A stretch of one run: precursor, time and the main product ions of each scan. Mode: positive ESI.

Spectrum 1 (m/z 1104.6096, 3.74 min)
strong (>30%): 344.1826 926.4942
medium (5-30%): 200.1425 227.1061 245.1140 308.1961 345.1888 358.2005 455.2599 472.2428 583.3199 927.5051 990.5416 991.5511

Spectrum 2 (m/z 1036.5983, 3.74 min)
strong (>30%): 344.1831 583.3267
medium (5-30%): 199.1107 227.1036 245.1139 247.1346 342.1831 345.1933 455.2545 472.2392 584.3287 585.3249 926.5016 927.5052

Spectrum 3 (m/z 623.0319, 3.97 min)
strong (>30%): 477.9897 540.0065 558.0187 623.0326
medium (5-30%): 331.9542 351.9590 393.9728 413.9777 415.9732 455.9883 457.9831 475.9943 541.0092
weak (<5%): 353.9581

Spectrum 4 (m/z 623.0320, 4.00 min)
strong (>30%): 477.9888 540.0067 558.0169 623.0327
medium (5-30%): 289.9442 331.9543 351.9608 353.9569 393.9713 413.9761 415.9727 455.9871 475.9934 541.0102

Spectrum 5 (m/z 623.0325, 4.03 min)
strong (>30%): 477.9890 540.0062 558.0162 623.0327
medium (5-30%): 331.9532 351.9598 393.9716 413.9770 415.9740 455.9873 457.9821 475.9944 541.0091
weak (<5%): 289.9431

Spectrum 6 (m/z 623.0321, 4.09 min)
strong (>30%): 477.9893 540.0057 558.0170 623.0319
medium (5-30%): 331.9555 351.9596 393.9702 413.9788 415.9731 455.9886 457.9839 475.9946 541.0092
weak (<5%): 289.9449

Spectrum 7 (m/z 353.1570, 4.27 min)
strong (>30%): 353.1598
medium (5-30%): 95.0866 185.9641 221.0811 277.1396 277.1827

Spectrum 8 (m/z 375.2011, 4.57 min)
strong (>30%): 211.0779 343.1725 358.1976 375.2017
medium (5-30%): 155.0180 179.0547 302.1386 319.1365 344.1786 345.1802 359.2033 360.1964
weak (<5%): 273.1858

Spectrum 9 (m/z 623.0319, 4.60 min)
strong (>30%): 477.9895 540.0067 558.0168 623.0323
medium (5-30%): 289.9445 331.9551 351.9610 393.9718 413.9778 415.9735 455.9887 475.9936 541.0085
weak (<5%): 353.9573

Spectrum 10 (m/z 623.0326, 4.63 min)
strong (>30%): 477.9901 540.0062 558.0162 623.0324
medium (5-30%): 289.9445 331.9534 351.9596 393.9701 413.9775 415.9742 455.9885 457.9841 475.9937 541.0077

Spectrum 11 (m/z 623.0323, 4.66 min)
strong (>30%): 477.9899 540.0065 558.0178 623.0322
medium (5-30%): 331.9539 351.9617 393.9707 413.9785 415.9728 455.9878 457.9867 475.9936 541.0081
weak (<5%): 395.9683

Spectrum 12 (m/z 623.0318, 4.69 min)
strong (>30%): 477.9900 540.0072 623.0322
medium (5-30%): 289.9435 331.9521 351.9614 393.9718 413.9781 415.9730 455.9883 475.9937 541.0092 558.0155
weak (<5%): 457.9835

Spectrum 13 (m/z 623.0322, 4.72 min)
strong (>30%): 477.9886 540.0062 558.0161 623.0327
medium (5-30%): 291.9406 331.9542 351.9600 393.9713 413.9788 415.9724 455.9890 457.9808 475.9946 541.0066

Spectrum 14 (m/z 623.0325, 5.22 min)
strong (>30%): 477.9903 540.0067 558.0165 623.0320
medium (5-30%): 331.9543 351.9608 373.9673 393.9712 413.9781 415.9734 455.9884 475.9928 541.0115
weak (<5%): 290.9287

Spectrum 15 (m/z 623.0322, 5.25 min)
strong (>30%): 477.9896 540.0056 558.0172 623.0330
medium (5-30%): 289.9431 331.9533 351.9616 393.9707 413.9762 415.9720 455.9869 457.9838 475.9934 541.0085

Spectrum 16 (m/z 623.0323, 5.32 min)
strong (>30%): 477.9892 540.0062 623.0315
medium (5-30%): 289.9434 331.9550 351.9617 393.9701 413.9779 415.9735 455.9875 475.9937 541.0112 558.0164
weak (<5%): 373.9648

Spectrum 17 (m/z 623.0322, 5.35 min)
strong (>30%): 477.9886 540.0064 558.0162 623.0320
medium (5-30%): 289.9450 331.9549 351.9603 393.9716 413.9769 415.9718 455.9866 475.9946 541.0081
weak (<5%): 353.9554

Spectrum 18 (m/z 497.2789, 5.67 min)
strong (>30%): 441.2182 497.2784
medium (5-30%): 442.2201
weak (<5%): 107.9691 197.0823 444.2250

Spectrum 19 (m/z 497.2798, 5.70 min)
strong (>30%): 497.2784
medium (5-30%): 441.2187 442.2205
weak (<5%): 140.0681

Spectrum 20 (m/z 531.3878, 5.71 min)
strong (>30%): 307.1109 363.1730 531.3873
medium (5-30%): 107.9674 192.9471 251.0471 302.2529 364.1811 419.2348 475.3028
weak (<5%): 361.0875

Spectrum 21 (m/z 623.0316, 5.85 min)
strong (>30%): 477.9894 540.0068 558.0175 623.0316
medium (5-30%): 289.9441 331.9543 351.9597 353.9541 393.9702 413.9775 415.9740 455.9882 475.9937 541.0100

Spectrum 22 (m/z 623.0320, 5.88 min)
strong (>30%): 477.9888 540.0060 558.0165 623.0317
medium (5-30%): 289.9443 331.9548 351.9594 353.9597 393.9708 413.9775 415.9721 455.9868 475.9940 541.0105

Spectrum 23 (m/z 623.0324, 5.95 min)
strong (>30%): 540.0068 623.0317
medium (5-30%): 331.9553 351.9600 393.9723 413.9763 415.9734 455.9875 457.9843 475.9928 477.9900 541.0136 558.0171
weak (<5%): 353.9557

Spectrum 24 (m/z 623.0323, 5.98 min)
strong (>30%): 477.9892 540.0057 558.0172 623.0316
medium (5-30%): 289.9431 331.9552 351.9621 393.9705 413.9766 415.9725 455.9885 457.9856 475.9938 541.0088

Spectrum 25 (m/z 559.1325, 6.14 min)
strong (>30%): 559.1295
medium (5-30%): 269.8679 301.0585 519.2537
weak (<5%): 225.0600 279.1606 302.0502 357.0698

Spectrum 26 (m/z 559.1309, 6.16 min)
strong (>30%): 559.1340
medium (5-30%): 223.0656 225.0529 301.0596
weak (<5%): 107.9677 245.0767 269.8637 355.0714 356.0716 357.0665 373.0973 557.4272

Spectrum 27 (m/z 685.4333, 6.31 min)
strong (>30%): 685.4349
medium (5-30%): 107.9690 173.0808 196.9953 519.2681 622.0340 683.4255

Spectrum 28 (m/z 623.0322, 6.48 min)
strong (>30%): 477.9898 540.0061 558.0164 623.0316
medium (5-30%): 289.9443 331.9529 351.9592 393.9717 413.9801 415.9735 455.9889 457.9827 475.9943 541.0082

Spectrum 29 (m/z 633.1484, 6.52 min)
strong (>30%): 633.1511
medium (5-30%): 225.0467 357.0708
weak (<5%): 197.0771 223.0660 224.0654 285.0141 287.0145 299.0687 301.0608 356.0692 360.0329 361.0314 373.1003

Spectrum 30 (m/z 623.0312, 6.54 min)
strong (>30%): 477.9889 540.0056 558.0156 623.0323
medium (5-30%): 289.9445 331.9531 351.9617 393.9717 413.9774 415.9714 455.9872 457.9846 475.9937 541.0073

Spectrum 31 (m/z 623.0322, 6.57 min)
strong (>30%): 540.0070 558.0157 623.0324
medium (5-30%): 289.9448 331.9543 351.9606 393.9710 413.9775 415.9721 455.9877 475.9943 477.9898 541.0100
weak (<5%): 457.9853

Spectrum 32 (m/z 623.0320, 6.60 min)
strong (>30%): 477.9892 540.0053 623.0327
medium (5-30%): 331.9555 351.9612 393.9702 413.9774 415.9716 455.9865 457.9836 475.9924 541.0103 558.0180
weak (<5%): 289.9427

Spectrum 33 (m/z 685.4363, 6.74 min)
strong (>30%): 685.4368
weak (<5%): 107.9703 184.8885 197.0751 237.1077 370.7940 519.2651

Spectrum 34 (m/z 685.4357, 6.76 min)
strong (>30%): 685.4362
weak (<5%): 132.1030 176.0666 267.1231 284.8127 295.1500

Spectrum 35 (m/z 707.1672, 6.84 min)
strong (>30%): 707.1701
medium (5-30%): 223.0637 299.0644 301.0576 355.0681 356.0736 357.0696 361.0253
weak (<5%): 184.8898 359.0308 373.1106 447.1246 495.2655 705.3741

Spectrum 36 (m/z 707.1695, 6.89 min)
strong (>30%): 707.1680
medium (5-30%): 107.9687 184.8894 204.9177 225.0480 285.8185 355.0656 356.0768 357.0726
weak (<5%): 91.0587 302.8222 359.0261 373.0898 375.0637

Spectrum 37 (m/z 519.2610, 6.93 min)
strong (>30%): 519.2624
medium (5-30%): 517.3741
weak (<5%): 176.0696 184.8915 197.0775 335.1781 516.3948

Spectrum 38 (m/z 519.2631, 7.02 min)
strong (>30%): 519.2615
medium (5-30%): 517.3814
weak (<5%): 80.9486 107.9657 176.0658 380.2776 381.1976 516.4481 517.3373 517.4620

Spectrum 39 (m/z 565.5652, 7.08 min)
strong (>30%): 282.2810 310.3118
medium (5-30%): 107.9688 184.8885 281.2961 283.2840 299.3055 300.3131 309.3272 311.3123 327.3376 328.3427 331.9428 565.5667

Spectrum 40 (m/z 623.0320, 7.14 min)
strong (>30%): 477.9908 540.0063 558.0167 623.0319
medium (5-30%): 289.9417 331.9556 351.9596 393.9697 395.9637 413.9773 415.9753 455.9887 475.9942 541.0094

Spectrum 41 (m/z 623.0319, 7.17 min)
strong (>30%): 540.0065 558.0186 623.0322
medium (5-30%): 289.9455 331.9547 351.9642 393.9727 413.9762 415.9731 455.9886 457.9844 475.9945 477.9911 541.0089

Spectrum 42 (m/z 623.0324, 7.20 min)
strong (>30%): 540.0064 623.0322
medium (5-30%): 289.9414 331.9521 393.9723 413.9761 415.9722 455.9916 475.9919 477.9877 541.0084 558.0185
weak (<5%): 329.9575 457.9898

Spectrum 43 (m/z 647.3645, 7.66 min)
strong (>30%): 647.3642
medium (5-30%): 107.9694
weak (<5%): 123.0414 195.0973 196.9966 337.1051 608.4230 645.5002

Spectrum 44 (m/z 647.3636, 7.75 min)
strong (>30%): 647.3650
medium (5-30%): 107.9675 196.9950 608.4210
weak (<5%): 123.0420 137.0561 176.0679 184.8899 337.1085 559.5249 587.5502 644.5311 645.5016 645.5397

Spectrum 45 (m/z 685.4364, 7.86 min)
strong (>30%): 685.4353

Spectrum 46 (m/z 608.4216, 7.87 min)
strong (>30%): 608.4202
medium (5-30%): 107.9664 123.0428 176.0643 184.8862 520.2666 605.4307
weak (<5%): 132.9855 184.9796 197.0764 277.1403

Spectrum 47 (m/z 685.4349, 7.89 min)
strong (>30%): 685.4349

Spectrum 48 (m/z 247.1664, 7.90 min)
strong (>30%): 124.0865
medium (5-30%): 83.0595 107.0610 148.0880 165.1136 189.1152

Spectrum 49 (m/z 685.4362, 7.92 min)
strong (>30%): 685.4358
weak (<5%): 647.3630

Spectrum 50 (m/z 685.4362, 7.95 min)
strong (>30%): 685.4363

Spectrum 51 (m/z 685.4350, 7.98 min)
strong (>30%): 685.4354

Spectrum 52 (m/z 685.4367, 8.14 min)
strong (>30%): 685.4371

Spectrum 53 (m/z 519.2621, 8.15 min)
strong (>30%): 519.2618
medium (5-30%): 176.0689
weak (<5%): 123.0392 162.0510 251.1368 293.1443 437.1962 517.3704

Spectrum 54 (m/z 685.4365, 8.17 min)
strong (>30%): 685.4363

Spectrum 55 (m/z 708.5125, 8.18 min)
strong (>30%): 495.2666 551.3286 607.3934 608.3911 663.4539 664.4594
medium (5-30%): 176.0677 237.1149 439.2082 496.2687 552.3320 553.3307 609.4055 665.4565

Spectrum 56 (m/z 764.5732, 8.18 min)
strong (>30%): 102.1286 685.4368
medium (5-30%): 686.4396
weak (<5%): 101.0722 103.1312 551.3305 607.3901 687.4363

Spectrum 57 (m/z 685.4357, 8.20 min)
strong (>30%): 685.4356

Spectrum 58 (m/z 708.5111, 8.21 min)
strong (>30%): 495.2651 551.3287 552.3339 607.3912 663.4529 664.4554
medium (5-30%): 176.0666 251.1217 439.2036 496.2731 553.3362 608.3926 609.3986 665.4656

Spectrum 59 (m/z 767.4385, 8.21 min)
strong (>30%): 102.1282 685.4370 686.4387
medium (5-30%): 687.4444
weak (<5%): 103.1315 104.9931 765.4125

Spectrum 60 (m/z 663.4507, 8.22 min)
strong (>30%): 495.2656 496.2689 551.3309 552.3332 607.3900
medium (5-30%): 107.9681 137.0581 363.1734 383.1380 439.2010 440.2002 497.2667 608.3965 661.3496

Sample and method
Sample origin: Akkermansia muciniphila
Instrument: impact HD
Preparation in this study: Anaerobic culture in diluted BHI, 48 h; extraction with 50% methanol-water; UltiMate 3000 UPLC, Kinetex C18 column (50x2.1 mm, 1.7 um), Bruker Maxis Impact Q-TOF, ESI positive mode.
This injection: time: 48 h; strain: ATCC BAA-835; extract: methanol-water (1:1); treatment: reference chemical compound mix; setting: anaerobic; material: bacterial culture; medium: diluted BHI
Study: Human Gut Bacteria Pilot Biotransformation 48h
